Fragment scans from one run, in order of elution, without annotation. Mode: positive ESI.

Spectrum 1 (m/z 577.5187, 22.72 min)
- 134.968 (10)
- 136.996 (6)
- 149.027 (9)
- 151.127 (5)
- 153.017 (6)
- 161.024 (4)
- 163.162 (6)
- 165.045 (5)
- 177.008 (3)
- 190.956 (3)
- 209.174 (3)
- 221.087 (4)
- 238.190 (2)
- 239.081 (27)
- 245.043 (3)
- 247.304 (28)
- 264.205 (4)
- 265.167 (100)
- 266.229 (3)
- 297.331 (3)
- 303.261 (4)
- 313.165 (20)
- 319.211 (3)
- 320.227 (5)
- 321.263 (17)
- 339.073 (3)
- 341.402 (2)
- 503.445 (16)

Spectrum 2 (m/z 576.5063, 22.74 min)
- 134.960 (36)
- 149.003 (32)
- 160.988 (22)
- 163.025 (33)
- 172.999 (12)
- 175.050 (22)
- 176.997 (16)
- 189.053 (12)
- 219.095 (29)
- 237.101 (64)
- 238.143 (22)
- 239.068 (26)
- 245.128 (32)
- 247.192 (19)
- 263.136 (66)
- 264.163 (28)
- 265.156 (71)
- 266.158 (25)
- 311.175 (18)
- 313.205 (39)
- 314.277 (18)
- 319.222 (100)
- 320.206 (38)
- 321.228 (12)
- 339.235 (61)
- 340.216 (28)
- 501.449 (29)
- 502.443 (21)

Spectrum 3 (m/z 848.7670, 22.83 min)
- 313.237 (2)
- 548.451 (2)
- 549.406 (56)
- 550.396 (6)
- 551.525 (11)
- 573.359 (3)
- 574.395 (11)
- 575.455 (100)
- 576.488 (8)
- 577.431 (74)
- 579.522 (3)
- 603.315 (9)
- 603.834 (5)
- 813.608 (5)
- 830.958 (4)
- 831.587 (27)

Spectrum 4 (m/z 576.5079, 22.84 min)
- 134.993 (30)
- 148.995 (37)
- 161.008 (16)
- 163.033 (29)
- 175.018 (23)
- 177.075 (16)
- 191.031 (14)
- 219.104 (27)
- 237.125 (71)
- 238.112 (19)
- 239.036 (28)
- 245.133 (30)
- 247.184 (23)
- 263.162 (73)
- 264.117 (22)
- 265.177 (67)
- 266.180 (23)
- 301.160 (13)
- 311.203 (16)
- 313.144 (44)
- 314.249 (17)
- 319.206 (100)
- 320.209 (37)
- 321.265 (14)
- 339.211 (57)
- 340.264 (25)
- 501.463 (29)
- 502.392 (21)

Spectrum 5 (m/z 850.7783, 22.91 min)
- 549.434 (16)
- 550.469 (44)
- 551.478 (45)
- 552.443 (11)
- 553.458 (8)
- 575.491 (27)
- 576.483 (69)
- 577.456 (100)
- 578.485 (48)
- 579.481 (32)
- 603.422 (3)
- 604.448 (6)
- 605.459 (6)
- 832.581 (6)
- 833.515 (21)

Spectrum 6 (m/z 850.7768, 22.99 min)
- 549.473 (32)
- 550.484 (60)
- 551.480 (17)
- 552.409 (18)
- 553.429 (2)
- 575.498 (46)
- 576.482 (100)
- 577.477 (51)
- 578.474 (71)
- 579.469 (11)
- 603.495 (5)
- 604.499 (9)
- 814.532 (2)
- 832.505 (24)
- 833.024 (3)
- 833.584 (4)

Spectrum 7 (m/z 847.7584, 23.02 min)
- 313.287 (5)
- 314.271 (3)
- 547.336 (14)
- 548.457 (15)
- 549.473 (21)
- 550.449 (33)
- 551.404 (4)
- 552.502 (7)
- 573.407 (46)
- 574.475 (83)
- 575.506 (57)
- 576.388 (100)
- 577.351 (9)
- 578.476 (26)
- 601.454 (7)
- 602.421 (16)
- 812.484 (14)
- 829.620 (11)
- 830.577 (71)

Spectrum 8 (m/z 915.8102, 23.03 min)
- 264.215 (70)
- 559.221 (9)
- 565.308 (9)
- 575.598 (14)
- 578.347 (19)
- 586.525 (20)
- 587.471 (100)
- 609.455 (4)
- 880.690 (10)
- 898.677 (35)

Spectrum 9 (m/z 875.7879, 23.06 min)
- 313.227 (2)
- 575.447 (84)
- 576.397 (8)
- 577.443 (46)
- 578.492 (4)
- 601.445 (100)
- 602.467 (9)
- 603.447 (23)
- 604.447 (2)
- 839.629 (8)
- 857.623 (52)
- 858.583 (8)

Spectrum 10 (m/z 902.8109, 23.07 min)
- 339.255 (3)
- 575.475 (4)
- 576.465 (4)
- 577.468 (7)
- 578.525 (13)
- 579.518 (8)
- 580.583 (5)
- 600.407 (2)
- 601.489 (46)
- 602.478 (100)
- 603.499 (52)
- 604.490 (31)
- 605.502 (9)
- 627.483 (7)
- 628.467 (14)
- 629.473 (8)
- 630.470 (4)
- 631.470 (2)
- 866.581 (13)
- 867.586 (7)
- 884.587 (73)
- 885.518 (48)

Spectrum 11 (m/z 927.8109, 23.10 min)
- 313.224 (2)
- 314.328 (2)
- 315.329 (2)
- 577.430 (8)
- 578.459 (14)
- 579.494 (12)
- 580.409 (5)
- 601.334 (4)
- 602.449 (5)
- 603.474 (6)
- 604.485 (11)
- 605.431 (6)
- 606.564 (3)
- 626.527 (6)
- 627.434 (11)
- 628.471 (16)
- 629.495 (3)
- 630.388 (4)
- 652.565 (3)
- 653.433 (9)
- 654.478 (12)
- 892.613 (11)
- 909.565 (9)
- 910.578 (100)

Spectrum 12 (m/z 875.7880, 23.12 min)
- 313.248 (2)
- 575.459 (87)
- 576.491 (6)
- 577.442 (48)
- 578.503 (3)
- 601.463 (100)
- 602.511 (7)
- 603.476 (24)
- 839.557 (7)
- 857.594 (55)
- 858.665 (4)

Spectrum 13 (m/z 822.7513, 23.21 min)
- 523.316 (30)
- 523.844 (3)
- 549.420 (100)
- 551.409 (33)
- 577.418 (41)
- 805.430 (12)

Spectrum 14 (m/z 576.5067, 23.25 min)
- 135.000 (36)
- 136.935 (17)
- 149.005 (39)
- 161.079 (12)
- 162.986 (38)
- 175.050 (25)
- 176.986 (19)
- 189.070 (16)
- 219.049 (28)
- 237.133 (67)
- 238.137 (15)
- 239.060 (24)
- 245.109 (31)
- 246.159 (17)
- 247.145 (23)
- 263.154 (71)
- 264.112 (41)
- 265.165 (80)
- 266.162 (34)
- 311.165 (12)
- 313.217 (43)
- 314.239 (24)
- 319.211 (100)
- 320.229 (48)
- 339.231 (58)
- 340.213 (37)
- 501.442 (33)
- 502.410 (34)

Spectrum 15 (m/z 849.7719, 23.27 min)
- 549.388 (58)
- 549.976 (5)
- 550.519 (18)
- 551.464 (18)
- 552.359 (6)
- 574.840 (2)
- 575.454 (100)
- 576.475 (41)
- 577.445 (68)
- 578.450 (25)
- 603.471 (8)
- 604.479 (3)
- 831.514 (15)
- 832.599 (10)

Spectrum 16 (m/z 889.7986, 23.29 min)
- 200.933 (11)
- 311.336 (11)
- 313.334 (46)
- 339.302 (18)
- 411.398 (9)
- 531.385 (11)
- 533.559 (40)
- 551.463 (60)
- 559.195 (57)
- 559.809 (20)
- 563.508 (16)
- 575.750 (14)
- 576.653 (16)
- 577.214 (23)
- 577.777 (9)
- 589.557 (31)
- 590.517 (44)
- 595.571 (14)
- 602.580 (37)
- 603.398 (41)
- 604.273 (58)
- 604.884 (32)
- 607.152 (14)
- 607.744 (28)
- 616.408 (13)
- 633.630 (14)
- 795.703 (15)
- 872.781 (100)

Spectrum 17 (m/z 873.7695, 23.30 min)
- 287.044 (3)
- 474.337 (14)
- 504.771 (6)
- 550.426 (48)
- 552.182 (25)
- 552.904 (5)
- 572.227 (4)
- 575.457 (22)
- 576.317 (22)
- 576.842 (13)
- 577.454 (100)
- 578.210 (31)
- 590.495 (5)
- 599.573 (37)
- 600.498 (50)
- 601.695 (17)
- 602.489 (20)
- 603.829 (13)
- 617.359 (5)
- 718.659 (10)
- 720.500 (7)
- 726.745 (17)
- 749.753 (9)
- 814.410 (3)
- 838.526 (9)
- 856.045 (45)
- 856.665 (64)

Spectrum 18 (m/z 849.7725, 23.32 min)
- 549.416 (60)
- 550.449 (16)
- 551.469 (17)
- 552.457 (6)
- 575.423 (100)
- 576.460 (39)
- 577.485 (65)
- 578.458 (22)
- 603.522 (9)
- 604.572 (3)
- 831.596 (15)
- 832.606 (8)

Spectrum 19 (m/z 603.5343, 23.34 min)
- 144.981 (3)
- 148.956 (13)
- 151.097 (4)
- 152.962 (4)
- 162.990 (8)
- 164.988 (4)
- 175.030 (3)
- 177.022 (6)
- 191.173 (4)
- 245.166 (5)
- 246.203 (4)
- 247.196 (28)
- 263.168 (9)
- 264.139 (7)
- 265.139 (100)
- 266.175 (10)
- 319.206 (11)
- 320.253 (14)
- 321.230 (21)
- 323.291 (4)
- 337.147 (4)
- 339.248 (29)
- 340.250 (8)
- 511.456 (4)
- 528.422 (7)
- 529.441 (19)
- 546.440 (5)
- 547.566 (5)

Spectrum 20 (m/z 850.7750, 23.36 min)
- 313.268 (2)
- 549.411 (25)
- 550.448 (62)
- 551.445 (33)
- 552.404 (18)
- 553.403 (5)
- 575.479 (43)
- 576.450 (100)
- 577.448 (74)
- 578.434 (67)
- 579.469 (27)
- 603.441 (3)
- 604.436 (8)
- 605.525 (4)
- 832.583 (19)
- 833.538 (14)

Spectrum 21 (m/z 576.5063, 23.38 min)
- 134.958 (30)
- 135.992 (13)
- 146.967 (13)
- 148.984 (35)
- 160.970 (22)
- 162.983 (35)
- 175.005 (26)
- 189.100 (16)
- 219.066 (29)
- 237.121 (61)
- 238.097 (25)
- 239.079 (24)
- 240.023 (12)
- 245.146 (35)
- 246.118 (14)
- 247.117 (30)
- 263.113 (75)
- 264.262 (27)
- 265.176 (70)
- 266.169 (41)
- 313.176 (52)
- 314.200 (34)
- 319.194 (100)
- 320.226 (55)
- 339.237 (66)
- 340.222 (46)
- 501.456 (28)
- 502.423 (33)

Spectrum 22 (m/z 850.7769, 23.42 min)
- 549.463 (25)
- 550.443 (55)
- 551.490 (17)
- 552.449 (17)
- 575.439 (37)
- 576.440 (100)
- 577.467 (49)
- 578.460 (61)
- 579.483 (10)
- 604.462 (8)
- 832.555 (23)
- 833.617 (5)

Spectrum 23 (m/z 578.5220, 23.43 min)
- 135.006 (13)
- 137.005 (7)
- 138.954 (3)
- 148.980 (15)
- 150.045 (3)
- 150.989 (6)
- 152.999 (5)
- 163.022 (8)
- 163.954 (2)
- 165.125 (6)
- 177.139 (3)
- 191.205 (4)
- 221.032 (5)
- 222.120 (3)
- 239.030 (28)
- 240.089 (11)
- 247.143 (24)
- 248.191 (14)
- 263.170 (2)
- 265.181 (100)
- 266.162 (45)
- 313.199 (17)
- 314.234 (9)
- 321.234 (12)
- 322.249 (6)
- 337.062 (2)
- 503.440 (9)
- 504.383 (11)

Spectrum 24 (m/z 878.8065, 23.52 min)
- 264.198 (4)
- 339.284 (3)
- 539.106 (3)
- 561.411 (2)
- 575.189 (2)
- 576.528 (14)
- 577.492 (67)
- 578.500 (93)
- 579.485 (100)
- 580.505 (13)
- 581.559 (10)
- 602.413 (8)
- 603.301 (39)
- 604.494 (80)
- 605.515 (67)
- 606.602 (9)
- 607.546 (4)
- 843.305 (4)
- 861.106 (7)
- 861.648 (65)

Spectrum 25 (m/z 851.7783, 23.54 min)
- 549.377 (5)
- 550.447 (18)
- 551.422 (42)
- 552.423 (37)
- 553.442 (7)
- 554.560 (8)
- 575.528 (6)
- 576.431 (30)
- 577.389 (71)
- 578.453 (100)
- 579.517 (29)
- 580.458 (27)
- 604.488 (3)
- 833.516 (5)
- 834.602 (22)

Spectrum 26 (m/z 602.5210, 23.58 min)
- 145.017 (8)
- 148.984 (16)
- 161.039 (16)
- 163.023 (19)
- 175.037 (17)
- 176.994 (13)
- 189.083 (8)
- 235.056 (7)
- 245.150 (26)
- 246.163 (7)
- 247.156 (18)
- 263.143 (63)
- 264.160 (21)
- 265.164 (75)
- 266.176 (20)
- 301.192 (13)
- 319.173 (100)
- 320.208 (26)
- 321.205 (12)
- 337.281 (16)
- 339.217 (35)
- 340.212 (13)
- 509.346 (9)
- 510.579 (8)
- 527.435 (23)
- 528.438 (21)
- 545.456 (14)
- 546.440 (12)

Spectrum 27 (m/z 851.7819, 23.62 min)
- 549.290 (4)
- 550.396 (13)
- 551.463 (36)
- 552.406 (36)
- 553.356 (10)
- 554.642 (5)
- 575.306 (3)
- 576.457 (31)
- 577.427 (70)
- 578.421 (100)
- 579.443 (33)
- 580.494 (16)
- 605.513 (6)
- 606.508 (4)
- 834.410 (12)
- 834.931 (6)

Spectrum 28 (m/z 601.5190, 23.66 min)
- 144.957 (9)
- 147.066 (12)
- 149.099 (20)
- 161.092 (20)
- 162.995 (20)
- 165.120 (12)
- 173.066 (10)
- 175.052 (25)
- 176.991 (17)
- 187.165 (8)
- 189.041 (13)
- 191.069 (12)
- 221.148 (9)
- 245.137 (36)
- 247.176 (29)
- 249.231 (9)
- 263.148 (68)
- 265.129 (69)
- 301.160 (12)
- 313.234 (9)
- 319.214 (100)
- 321.247 (14)
- 337.200 (30)
- 339.208 (57)
- 345.246 (8)
- 509.409 (23)
- 527.446 (47)
- 545.477 (24)

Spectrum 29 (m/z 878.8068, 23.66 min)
- 576.485 (3)
- 577.494 (40)
- 578.473 (100)
- 579.492 (88)
- 580.465 (9)
- 581.523 (3)
- 602.476 (5)
- 603.445 (27)
- 604.477 (66)
- 605.490 (50)
- 606.459 (3)
- 607.609 (2)
- 843.548 (6)
- 860.526 (6)
- 861.676 (57)

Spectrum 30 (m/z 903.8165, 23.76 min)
- 575.401 (4)
- 577.433 (6)
- 578.481 (7)
- 579.497 (4)
- 601.433 (7)
- 602.493 (15)
- 603.437 (100)
- 604.493 (30)
- 605.515 (8)
- 628.458 (4)
- 629.507 (17)
- 630.495 (4)
- 631.536 (3)
- 867.537 (7)
- 868.578 (2)
- 885.619 (43)
- 886.654 (12)

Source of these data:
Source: Mus musculus
MS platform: LTQ-FT Thermo Scientific
Preparation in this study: Lipid droplets isolated from mouse liver, lipids extracted, diluted 1:50 for TG and 1:3 for phospholipids; reverse-phase C18 UHPLC (Hypersil GOLD) with positive ESI on LTQ-FT Ultra.
Run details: method: phospholipid positive mode LC-MS, FT-ICR; material: hepatocyte lipid droplets; treatment: fed high-fat diet; genotype: wild type
Data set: MetaboLights MTBLS26 - GNPS Lipidomic analysis of lipid droplets from murine hepatocytes reveals distinct signatures for nutritional stress.
